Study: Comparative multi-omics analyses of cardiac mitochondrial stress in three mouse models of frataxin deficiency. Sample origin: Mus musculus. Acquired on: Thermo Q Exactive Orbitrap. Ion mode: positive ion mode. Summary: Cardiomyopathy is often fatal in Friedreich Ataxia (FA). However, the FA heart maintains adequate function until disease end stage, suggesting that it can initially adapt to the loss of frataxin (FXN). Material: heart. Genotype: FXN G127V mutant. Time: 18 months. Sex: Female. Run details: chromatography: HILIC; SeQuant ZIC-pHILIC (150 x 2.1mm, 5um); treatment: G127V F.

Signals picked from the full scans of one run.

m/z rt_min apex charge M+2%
140.046 7.90 3.6e4 - -
188.092 7.90 3.3e4 - -
327.068 7.92 5.5e4 - -
384.072 7.95 4.8e4 - -
272.197 7.97 1.1e5 - -
343.045 7.97 4.7e4 - -
132.138 7.99 1.9e5 - -
372.187 7.99 6.2e4 - -
283.096 7.99 4.2e4 - -
198.113 7.99 4.1e4 - -
234.170 7.99 3.4e4 - -
232.154 7.99 3.4e4 - -
128.082 7.99 3.3e4 - -
200.122 8.01 1.3e5 - -
238.035 8.01 3.6e4 - -
244.111 8.03 2.4e5 1 -
128.954 8.03 7.2e4 - -
150.077 8.03 7.1e4 - -
239.139 8.03 4.0e4 - -
259.123 8.03 3.4e4 - -
193.118 8.05 2.3e5 - -
227.086 8.05 1.7e5 - -
141.048 8.05 3.7e4 - -
266.093 8.05 3.2e4 - -
120.102 8.07 2.8e5 - -
144.102 8.07 2.8e5 - -
160.133 8.07 1.7e5 - -
135.003 8.07 1.4e5 - -
130.091 8.07 8.2e4 - -
302.117 8.07 6.3e4 - -
122.547 8.07 6.0e4 - -
198.124 8.07 5.9e4 - -
193.144 8.07 4.5e4 - -
166.073 8.07 4.2e4 - -
137.059 8.07 3.9e4 - -
130.080 8.07 3.4e4 - -
305.163 8.07 3.3e4 - -
190.108 8.09 8.6e4 - -
103.087 8.09 6.7e4 - -
134.071 8.09 3.8e4 - -
